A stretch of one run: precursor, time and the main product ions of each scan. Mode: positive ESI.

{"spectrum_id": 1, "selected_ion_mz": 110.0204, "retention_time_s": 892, "peaks": [[77.9999, 11], [82.9982, 3], [86.0066, 4], [87.0052, 100], [88.0061, 3], [90.9489, 2], [95.0121, 3], [96.0101, 44], [97.0113, 3], [98.0149, 5], [99.0137, 27], [99.9482, 4], [105.0151, 4], [108.0186, 4], [110.0210, 5]]}

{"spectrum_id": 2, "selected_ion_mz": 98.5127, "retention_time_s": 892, "peaks": [[78.0010, 10], [86.0070, 10], [87.0056, 100], [88.0057, 5], [90.9488, 5], [95.0120, 5], [96.0097, 57], [97.0102, 4]]}

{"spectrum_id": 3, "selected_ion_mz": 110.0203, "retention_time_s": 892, "peaks": [[78.0003, 14], [82.9981, 4], [86.0076, 6], [87.0052, 100], [88.0055, 3], [90.9486, 2], [95.0127, 3], [96.0105, 50], [97.0093, 3], [98.0143, 3], [99.0140, 32], [99.9483, 6], [105.0150, 3], [110.0192, 3]]}

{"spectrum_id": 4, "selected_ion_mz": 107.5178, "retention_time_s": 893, "peaks": [[77.0042, 26], [82.0002, 7], [82.9806, 4], [84.0165, 7], [86.0073, 100], [87.0039, 10], [88.9490, 7], [91.9638, 5], [93.0202, 27], [95.0129, 78], [96.0089, 6], [104.0142, 8]]}

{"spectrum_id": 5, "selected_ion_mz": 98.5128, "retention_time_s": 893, "peaks": [[78.0006, 14], [86.0080, 7], [87.0053, 100], [88.0066, 2], [90.9471, 3], [95.0098, 2], [96.0093, 37], [97.0110, 4]]}

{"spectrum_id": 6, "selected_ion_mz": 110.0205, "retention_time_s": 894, "peaks": [[78.0003, 19], [82.9981, 3], [86.0077, 6], [87.0053, 100], [96.0101, 47], [97.0099, 4], [98.0161, 7], [99.0136, 35], [99.9484, 4], [105.0147, 4], [110.0206, 2]]}

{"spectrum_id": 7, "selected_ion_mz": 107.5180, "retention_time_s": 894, "peaks": [[75.0031, 20], [77.0049, 31], [77.9999, 18], [84.0168, 78], [86.0079, 100], [86.1138, 12], [87.0045, 45], [88.9552, 22], [92.0022, 11], [93.0224, 90], [95.0124, 73], [96.0105, 14], [97.9544, 14], [102.0272, 15]]}

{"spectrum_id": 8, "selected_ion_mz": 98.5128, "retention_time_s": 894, "peaks": [[77.9995, 14], [86.0066, 4], [87.0053, 100], [88.0063, 5], [90.0084, 2], [90.9479, 6], [95.0134, 4], [96.0102, 73], [97.0106, 9]]}

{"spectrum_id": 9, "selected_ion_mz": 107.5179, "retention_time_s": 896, "peaks": [[75.0104, 14], [77.0035, 14], [77.9999, 13], [82.9858, 12], [84.0144, 15], [85.0145, 14], [86.0074, 88], [87.0047, 49], [88.9392, 8], [88.9555, 13], [91.0062, 15], [93.0215, 100], [94.9982, 14], [95.0140, 39], [97.9308, 10], [99.0131, 14], [105.0310, 12]]}

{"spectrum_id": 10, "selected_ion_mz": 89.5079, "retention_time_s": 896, "peaks": [[77.9997, 10], [86.0074, 7], [87.0051, 100], [88.0048, 2]]}

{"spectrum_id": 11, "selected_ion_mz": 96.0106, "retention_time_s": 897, "peaks": [[78.0008, 18], [82.9974, 3], [86.0074, 12], [87.0056, 100], [90.9489, 6], [96.0105, 42]]}

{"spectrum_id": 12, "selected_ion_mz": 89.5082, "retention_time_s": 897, "peaks": [[77.0009, 2], [78.0002, 14], [82.9969, 3], [86.0082, 8], [87.0057, 100], [88.0075, 3]]}

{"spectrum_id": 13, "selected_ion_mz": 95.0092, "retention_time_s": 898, "peaks": [[77.0033, 26], [86.0081, 100], [87.0063, 66], [90.9492, 23], [92.9453, 8], [93.0201, 31]]}

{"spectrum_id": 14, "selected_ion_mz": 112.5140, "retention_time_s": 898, "peaks": [[77.9979, 5], [79.0014, 7], [84.0165, 4], [87.0053, 55], [88.0059, 44], [88.9546, 5], [89.0035, 10], [90.0037, 5], [90.9490, 100], [96.0099, 18], [97.0103, 75], [97.0314, 3], [98.0061, 10], [99.0148, 18], [99.9491, 28], [100.0120, 5], [100.9452, 25], [101.9478, 7], [106.0156, 21], [106.9653, 4], [108.0120, 3], [108.9597, 9], [109.0214, 3]]}

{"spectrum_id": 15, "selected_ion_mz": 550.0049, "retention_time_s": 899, "peaks": [[74.9349, 9], [115.9616, 13], [119.9528, 4], [133.9712, 11], [326.0112, 4], [336.8097, 4], [350.7841, 5], [361.1860, 4], [436.9518, 4], [441.8366, 5], [453.9456, 4], [459.4561, 4], [464.7545, 6], [471.1412, 7], [476.3676, 4], [484.2592, 4], [488.1433, 5], [489.1290, 4], [497.1271, 4], [502.4206, 5], [506.0480, 4], [519.2090, 4], [525.9908, 6], [526.9928, 100], [527.4936, 17], [527.9902, 5], [529.4230, 4], [530.1905, 5], [537.4889, 6], [538.5012, 65], [539.0007, 25], [539.4965, 7], [540.0088, 10], [540.4981, 5], [540.9958, 4], [542.5676, 4]]}

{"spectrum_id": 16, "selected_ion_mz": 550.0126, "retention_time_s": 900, "peaks": [[115.9596, 20], [116.9626, 3], [133.9693, 10], [214.9240, 4], [252.9170, 3], [283.3220, 4], [303.8251, 4], [355.3884, 3], [374.3195, 4], [414.8398, 4], [432.1951, 3], [489.1214, 4], [490.1248, 4], [497.7666, 4], [504.4774, 4], [506.0858, 4], [507.8896, 4], [512.1368, 4], [516.2767, 4], [517.1790, 5], [518.0022, 4], [518.4907, 5], [524.9460, 4], [525.3245, 4], [525.9895, 10], [526.4907, 6], [526.9951, 100], [527.5023, 22], [527.9956, 6], [528.5211, 4], [537.5104, 9], [538.4998, 78], [539.0063, 19], [539.5006, 8], [540.0034, 4], [540.5073, 6]]}

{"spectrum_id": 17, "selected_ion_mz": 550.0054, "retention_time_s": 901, "peaks": [[84.0975, 5], [99.0698, 5], [115.9602, 22], [119.0834, 5], [133.9682, 19], [166.9408, 5], [174.8872, 5], [192.9953, 5], [202.9705, 6], [230.8989, 6], [288.8183, 5], [319.9197, 5], [336.1653, 5], [402.1111, 5], [453.9547, 9], [484.7326, 5], [488.1329, 5], [495.7616, 5], [499.2178, 6], [500.3527, 5], [502.4879, 5], [505.1694, 5], [507.7402, 5], [517.9885, 16], [522.4251, 5], [525.9885, 7], [526.4972, 10], [526.9448, 9], [526.9980, 100], [527.4936, 35], [527.9918, 16], [538.5015, 92], [539.0009, 22], [539.4949, 10], [540.0053, 11], [550.0069, 8]]}

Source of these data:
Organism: Mus musculus
Mass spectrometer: maXis
Preparation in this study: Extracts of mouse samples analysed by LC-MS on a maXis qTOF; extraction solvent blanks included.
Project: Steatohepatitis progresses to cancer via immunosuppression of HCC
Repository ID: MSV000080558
